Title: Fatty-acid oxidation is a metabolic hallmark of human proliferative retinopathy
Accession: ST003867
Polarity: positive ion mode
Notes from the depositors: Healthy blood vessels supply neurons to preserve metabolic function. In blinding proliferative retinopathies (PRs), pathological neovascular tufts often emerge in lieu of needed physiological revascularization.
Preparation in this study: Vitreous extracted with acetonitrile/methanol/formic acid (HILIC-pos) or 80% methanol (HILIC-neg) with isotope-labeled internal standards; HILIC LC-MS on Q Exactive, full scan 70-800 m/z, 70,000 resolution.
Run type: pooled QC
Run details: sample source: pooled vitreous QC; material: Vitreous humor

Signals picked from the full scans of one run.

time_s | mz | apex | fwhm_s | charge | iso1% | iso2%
124 | 437.230 | 7.9e5 | 3 | - | - | -
124 | 107.070 | 7.8e5 | 3 | - | - | -
124 | 99.080 | 7.7e5 | 10 | - | - | -
124 | 227.164 | 7.6e5 | 3 | - | - | -
124 | 339.216 | 7.5e5 | 3 | - | - | -
124 | 345.227 | 7.5e5 | 2 | - | - | -
124 | 149.132 | 6.9e5 | 3 | - | - | -
124 | 584.473 | 6.8e5 | 3 | 1 | 33 | -
124 | 540.447 | 6.7e5 | 2 | - | - | -
124 | 151.148 | 6.7e5 | 3 | - | - | -
124 | 223.115 | 6.6e5 | 2 | - | - | -
124 | 165.127 | 6.5e5 | 4 | - | - | -
124 | 258.206 | 6.4e5 | 2 | - | - | -
124 | 471.379 | 6.2e5 | 2 | - | - | -
124 | 231.122 | 6.1e5 | 3 | - | - | -
124 | 184.169 | 6.0e5 | 3 | - | - | -
124 | 89.060 | 5.7e5 | 6 | - | - | -
124 | 180.175 | 5.6e5 | 2 | - | - | -
124 | 512.415 | 5.6e5 | 3 | - | - | -
124 | 210.060 | 5.4e5 | 3 | - | - | -
124 | 273.169 | 5.2e5 | 3 | - | - | -
124 | 186.149 | 5.0e5 | 3 | - | - | -
124 | 468.389 | 5.0e5 | 2 | - | - | -
124 | 143.107 | 4.9e5 | 4 | - | - | -
124 | 221.190 | 4.8e5 | 2 | - | - | -
124 | 110.060 | 4.8e5 | 2 | - | - | -
124 | 259.154 | 4.7e5 | 3 | - | - | -
124 | 614.483 | 4.6e5 | 3 | - | - | -
124 | 85.065 | 4.6e5 | 4 | - | - | -
124 | 113.096 | 4.5e5 | 3 | - | - | -
124 | 301.118 | 4.5e5 | 3 | - | - | -
124 | 230.175 | 4.3e5 | 2 | - | - | -
124 | 76.039 | 4.2e5 | 3 | - | - | -
124 | 556.442 | 4.1e5 | 3 | - | - | -
124 | 127.112 | 4.0e5 | 4 | - | - | -
124 | 628.499 | 3.8e5 | 3 | - | - | -
124 | 215.128 | 3.7e5 | 4 | - | - | -
124 | 229.193 | 3.7e5 | 2 | - | - | -
124 | 350.217 | 3.6e5 | 2 | - | - | -
124 | 265.180 | 3.4e5 | 4 | - | - | -
124 | 424.363 | 3.4e5 | 2 | - | - | -
124 | 165.164 | 3.4e5 | 2 | - | - | -
124 | 263.237 | 3.3e5 | 3 | - | - | -
124 | 218.154 | 3.2e5 | 3 | - | - | -
124 | 540.083 | 3.2e5 | 2 | - | - | -
124 | 310.238 | 3.1e5 | 2 | - | - | -
124 | 216.159 | 3.1e5 | 4 | - | - | -
124 | 283.175 | 3.0e5 | 13 | - | - | -
124 | 85.028 | 2.7e5 | 5 | - | - | -
124 | 375.238 | 2.6e5 | 3 | - | - | -
124 | 267.123 | 2.5e5 | 4 | - | - | -
124 | 116.071 | 2.5e5 | 4 | - | - | -
124 | 361.258 | 2.2e5 | 2 | - | - | -
124 | 71.049 | 2.2e5 | 4 | - | - | -
124 | 325.165 | 2.1e5 | 3 | - | - | -
124 | 145.101 | 2.1e5 | 18 | - | - | -
124 | 216.196 | 2.0e5 | 3 | - | - | -
124 | 147.080 | 1.6e5 | 8 | - | - | -
124 | 330.045 | 1.7e6 | 3 | - | - | -
124 | 383.093 | 1.5e6 | 3 | - | - | -
124 | 227.212 | 7.4e5 | 2 | - | - | -
125 | 550.628 | 4.2e5 | 4 | - | - | -
125 | 156.029 | 3.7e5 | 4 | - | - | -
125 | 658.510 | 1.7e5 | 4 | - | - | -
125 | 522.021 | 1.4e5 | 4 | - | - | -
125 | 119.068 | 1.3e5 | 5 | - | - | -
125 | 239.149 | 3.9e5 | 16 | - | - | -
125 | 131.107 | 2.8e5 | 9 | - | - | -
125 | 242.087 | 2.6e5 | 4 | - | - | -
125 | 177.039 | 2.3e5 | 4 | - | - | -
125 | 215.089 | 1.4e5 | 2 | - | - | -
125 | 218.110 | 1.1e5 | 15 | - | - | -
126 | 210.061 | 9.9e5 | 3 | - | - | -
126 | 206.066 | 9.9e5 | 6 | - | - | -
126 | 229.082 | 3.9e5 | 5 | - | - | -
126 | 146.045 | 3.6e5 | 5 | - | - | -
126 | 156.040 | 3.3e5 | 7 | - | - | -
126 | 262.180 | 3.0e5 | 5 | 1 | 18 | -
126 | 80.948 | 2.9e5 | 7 | - | - | -
126 | 130.159 | 2.7e5 | 5 | - | - | -
126 | 189.039 | 1.0e5 | 6 | - | - | -
126 | 82.945 | 1.0e5 | 5 | - | - | -
126 | 141.000 | 1.6e6 | 6 | 1 | 6 | 4
126 | 73.065 | 7.2e5 | 13 | - | - | -
126 | 188.055 | 3.6e5 | 5 | - | - | -
126 | 230.140 | 3.5e5 | 7 | 1 | 15 | -
126 | 159.030 | 3.4e5 | 8 | - | - | -
126 | 224.076 | 2.2e5 | 5 | - | - | -
126 | 160.023 | 2.1e5 | 5 | - | - | -
126 | 165.076 | 1.6e5 | 4 | - | - | -
126 | 300.202 | 1.5e5 | 14 | - | - | -
126 | 246.908 | 1.1e5 | 7 | - | - | -
126 | 197.056 | 1.0e5 | 4 | - | - | -
127 | 207.159 | 7.4e5 | 10 | - | - | -
127 | 215.089 | 1.5e5 | 3 | - | - | -
127 | 217.089 | 1.5e5 | 3 | - | - | -
127 | 344.228 | 1.2e5 | 13 | - | - | -
127 | 332.331 | 1.2e5 | 5 | - | - | -
127 | 229.881 | 1.0e5 | 8 | - | - | -
127 | 216.096 | 9.8e4 | 4 | - | - | -
128 | 104.107 | 1.5e5 | 6 | - | - | -
128 | 144.102 | 1.3e5 | 7 | - | - | -
128 | 432.238 | 4.4e5 | 2 | - | - | -
128 | 338.050 | 3.0e5 | 7 | - | - | -
128 | 637.305 | 2.0e5 | 2 | - | - | -
128 | 358.259 | 1.8e5 | 2 | - | - | -
128 | 339.345 | 1.4e5 | 3 | - | - | -
128 | 417.218 | 1.4e5 | 2 | - | - | -
128 | 461.273 | 1.3e5 | 8 | - | - | -
129 | 340.047 | 2.3e5 | 7 | - | - | -
129 | 444.056 | 1.9e5 | 6 | - | - | -
129 | 446.054 | 1.8e5 | 6 | - | - | -
129 | 336.053 | 1.7e5 | 7 | - | - | -
129 | 448.051 | 1.2e5 | 6 | - | - | -
129 | 342.044 | 1.2e5 | 5 | - | - | -
129 | 177.043 | 1.2e5 | 5 | - | - | -
129 | 285.047 | 1.0e5 | 5 | - | - | -
130 | 229.143 | 1.1e5 | 3 | - | - | -
130 | 347.954 | 1.8e5 | 8 | 1 | 20 | -
131 | 307.096 | 1.7e5 | 10 | 1 | 23 | -
136 | 384.077 | 9.7e5 | 5 | - | - | -
136 | 370.355 | 3.6e5 | 14 | 1 | 15 | -
136 | 296.098 | 1.0e5 | 5 | - | - | -
136 | 85.076 | 2.3e5 | 2 | - | - | -
137 | 94.065 | 1.0e5 | 21 | - | - | -
138 | 369.351 | 1.4e6 | 14 | - | - | -
139 | 264.144 | 2.5e5 | 11 | - | - | -
140 | 247.118 | 1.1e5 | 11 | - | - | -
141 | 453.167 | 1.3e5 | 18 | 1 | 36 | -
143 | 101.035 | 1.0e5 | 6 | - | - | -
144 | 85.076 | 1.2e6 | 5 | - | - | -
144 | 125.090 | 1.1e6 | 4 | - | - | -
144 | 74.060 | 6.8e5 | 8 | - | - | -
144 | 81.045 | 6.2e5 | 5 | - | - | -
144 | 110.071 | 5.2e5 | 4 | - | - | -
144 | 113.071 | 4.3e5 | 2 | - | - | -
144 | 99.055 | 2.9e5 | 2 | - | - | -
144 | 97.076 | 2.1e5 | 4 | - | - | -
144 | 112.087 | 2.0e5 | 2 | - | - | -
144 | 85.040 | 1.9e5 | 5 | - | - | -
144 | 122.071 | 1.9e5 | 4 | - | - | -
144 | 140.082 | 1.9e5 | 4 | - | - | -
144 | 163.098 | 1.9e5 | 3 | - | - | -
144 | 76.039 | 1.8e5 | 5 | - | - | -
144 | 125.084 | 1.7e5 | 4 | - | - | -
144 | 126.102 | 1.6e5 | 2 | - | - | -
144 | 101.071 | 1.5e5 | 5 | - | - | -
144 | 151.098 | 1.5e5 | 2 | - | - | -
144 | 126.066 | 1.3e5 | 2 | - | - | -
144 | 149.082 | 1.3e5 | 2 | - | - | -
144 | 98.071 | 9.8e4 | 3 | - | - | -
145 | 338.342 | 9.5e5 | 4 | 1 | 23 | -
145 | 158.154 | 8.4e5 | 6 | - | - | -
145 | 245.138 | 7.8e5 | 4 | 1 | 12 | -
145 | 227.128 | 3.9e5 | 6 | 1 | 13 | -
145 | 214.084 | 9.9e4 | 15 | - | - | -
145 | 120.044 | 9.8e4 | 7 | - | - | -
145 | 375.238 | 9.6e4 | 4 | - | - | -
146 | 200.201 | 7.9e5 | 3 | 1 | 12 | -
146 | 583.255 | 4.8e5 | 3 | 1 | 33 | -
146 | 401.290 | 3.8e5 | 4 | 1 | 24 | -
146 | 365.268 | 1.7e5 | 4 | - | - | -
146 | 225.112 | 1.3e5 | 9 | - | - | -
146 | 419.184 | 1.2e5 | 5 | - | - | -
146 | 531.408 | 1.1e5 | 14 | - | - | -
146 | 185.117 | 1.1e5 | 30 | - | - | -
146 | 259.202 | 1.1e5 | 3 | - | - | -
146 | 355.284 | 9.8e4 | 3 | - | - | -
146 | 373.295 | 9.7e4 | 3 | - | - | -
146 | 254.211 | 1.7e6 | 3 | 1 | 17 | -
146 | 123.080 | 1.1e6 | 4 | - | - | -
146 | 232.190 | 7.9e5 | 2 | - | - | -
146 | 336.326 | 6.5e5 | 3 | 1 | 21 | -
146 | 272.222 | 6.4e5 | 3 | - | - | -
146 | 137.096 | 5.6e5 | 3 | - | - | -
146 | 172.169 | 5.4e5 | 2 | - | - | -
146 | 121.101 | 5.0e5 | 3 | - | - | -
146 | 183.078 | 4.8e5 | 3 | - | - | -
146 | 250.178 | 4.8e5 | 3 | - | - | -
146 | 239.200 | 4.7e5 | 3 | - | - | -
146 | 280.263 | 4.6e5 | 3 | - | - | -
146 | 426.358 | 4.6e5 | 3 | - | - | -
146 | 231.122 | 4.5e5 | 3 | - | - | -
146 | 97.101 | 4.2e5 | 3 | - | - | -
146 | 141.091 | 4.2e5 | 4 | - | - | -
146 | 258.206 | 4.0e5 | 3 | - | - | -
146 | 298.274 | 3.9e5 | 2 | - | - | -
146 | 266.152 | 3.8e5 | 3 | - | - | -
146 | 151.112 | 3.5e5 | 3 | - | - | -
146 | 268.227 | 3.5e5 | 3 | - | - | -
146 | 233.190 | 3.4e5 | 2 | - | - | -
146 | 125.096 | 3.2e5 | 4 | - | - | -
146 | 83.085 | 3.1e5 | 3 | - | - | -
146 | 185.030 | 2.7e5 | 19 | - | - | -
146 | 221.190 | 2.7e5 | 3 | - | - | -
146 | 475.297 | 2.6e5 | 3 | - | - | -
146 | 184.170 | 2.6e5 | 3 | - | - | -
146 | 213.112 | 2.5e5 | 3 | - | - | -
146 | 315.134 | 2.5e5 | 3 | - | - | -
146 | 301.164 | 2.4e5 | 3 | - | - | -
